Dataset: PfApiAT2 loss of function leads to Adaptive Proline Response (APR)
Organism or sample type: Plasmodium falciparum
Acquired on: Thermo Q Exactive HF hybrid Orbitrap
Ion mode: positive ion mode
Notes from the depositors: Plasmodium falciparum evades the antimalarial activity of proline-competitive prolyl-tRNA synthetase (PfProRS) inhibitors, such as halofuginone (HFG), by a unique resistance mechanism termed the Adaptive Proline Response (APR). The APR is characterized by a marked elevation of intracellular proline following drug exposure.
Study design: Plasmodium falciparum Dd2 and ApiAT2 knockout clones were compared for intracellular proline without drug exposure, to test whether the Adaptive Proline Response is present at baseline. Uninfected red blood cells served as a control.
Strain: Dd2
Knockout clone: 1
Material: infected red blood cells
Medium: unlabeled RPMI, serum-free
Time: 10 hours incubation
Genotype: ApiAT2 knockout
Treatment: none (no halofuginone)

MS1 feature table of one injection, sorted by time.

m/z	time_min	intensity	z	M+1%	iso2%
186.213	7.94	3.9e5	-	-	-
131.162	7.94	3.8e5	-	-	-
165.966	7.94	1.1e6	1	4	15
534.332	7.94	5.5e5	1	29	10
496.376	7.94	3.5e5	1	28	-
90.055	7.94	2.8e6	1	5	-
84.911	7.94	5.9e5	-	-	-
118.086	7.94	5.1e5	-	-	-
134.019	7.94	4.9e5	-	-	-
188.228	7.95	4.1e5	-	-	-
186.230	7.95	3.5e5	-	-	-
124.087	7.95	6.6e5	-	-	-
132.065	7.96	6.5e5	-	-	-
186.228	7.96	3.1e5	-	-	-
86.909	7.96	2.8e5	-	-	-
90.091	7.97	9.3e5	-	-	-
84.911	7.97	6.7e5	-	-	-
142.948	7.97	5.1e5	-	-	-
205.082	7.97	4.0e5	-	-	-
520.316	7.98	3.1e6	1	29	6
504.285	7.98	3.9e5	-	-	-
276.119	7.98	2.9e5	-	-	-
316.072	7.98	2.7e5	-	-	-
124.087	7.99	5.6e5	1	9	-
482.360	7.99	2.5e6	1	27	-
330.072	7.99	1.6e6	1	14	-
346.046	7.99	1.2e6	1	11	10
90.091	7.99	1.2e6	-	-	-
327.129	7.99	7.8e5	-	-	-
504.342	7.99	6.9e5	1	28	-
195.080	7.99	4.0e5	-	-	-
380.148	7.99	3.2e5	-	-	-
378.132	7.99	3.2e5	-	-	-
368.028	7.99	3.2e5	-	-	-
149.023	7.99	2.8e5	-	-	-
591.072	8.00	7.7e5	1	21	39
466.329	8.00	3.6e5	-	-	-
179.048	8.00	3.2e5	-	-	-
367.030	8.00	2.8e5	-	-	-
384.394	8.00	2.6e5	-	-	-
120.102	8.00	5.4e5	-	-	-
184.073	8.00	4.8e5	-	-	-
72.081	8.00	4.3e5	-	-	-
102.091	8.00	3.6e5	-	-	-
114.092	8.00	3.5e5	-	-	-
352.054	8.00	2.6e5	-	-	-
575.098	8.00	1.0e6	1	17	27
214.079	8.00	3.4e5	-	-	-
559.123	8.01	1.0e6	1	17	17
310.086	8.01	3.3e5	1	26	-
351.056	8.01	2.6e5	-	-	-
475.203	8.01	3.6e5	-	-	-
543.150	8.01	2.8e5	-	-	-
537.142	8.02	2.6e6	1	18	-
284.163	8.02	1.4e6	-	-	-
553.116	8.02	9.7e5	-	-	-
323.009	8.02	5.3e5	-	-	-
302.114	8.02	5.0e5	-	-	-
261.073	8.02	4.7e5	-	-	-
281.055	8.02	4.4e5	-	-	-
99.091	8.02	4.2e5	-	-	-
797.220	8.02	4.1e5	-	-	-
161.092	8.03	5.5e5	-	-	-
86.060	8.03	3.6e5	-	-	-
141.000	8.03	1.9e6	-	-	-
374.155	8.03	1.5e6	1	18	-
776.242	8.03	4.7e5	1	67	-
539.139	8.03	4.4e5	-	-	-
546.189	8.04	5.6e5	-	-	-
760.268	8.04	3.9e5	-	-	-
636.333	8.04	4.2e5	-	-	-
243.106	8.04	3.2e5	-	-	-
791.212	8.04	3.2e5	-	-	-
370.163	8.05	2.0e6	-	-	-
612.253	8.05	1.0e6	1	27	-
277.049	8.05	9.4e5	-	-	-
99.091	8.05	9.0e5	-	-	-
716.305	8.05	7.6e5	-	-	-
242.113	8.05	6.4e5	-	-	-
131.118	8.05	6.3e5	-	-	-
740.284	8.05	6.1e5	-	-	-
586.168	8.05	5.2e5	-	-	-
113.106	8.05	3.0e5	-	-	-
217.088	8.05	2.6e5	-	-	-
239.529	8.05	6.3e5	-	-	-
238.687	8.05	6.0e5	-	-	-
415.185	8.05	3.3e5	-	-	-
88.075	8.05	2.6e5	-	-	-
76.039	8.06	1.0e6	-	-	-
262.084	8.06	3.7e5	-	-	-
414.234	8.06	3.2e5	-	-	-
715.302	8.07	2.4e6	-	-	-
177.087	8.07	1.6e6	-	-	-
371.158	8.07	1.2e6	-	-	-
518.160	8.07	7.9e5	-	-	-
81.919	8.07	5.7e5	-	-	-
242.098	8.07	4.2e5	-	-	-
152.036	8.07	4.2e5	-	-	-
519.155	8.07	3.6e5	-	-	-
119.300	8.07	3.6e5	-	-	-
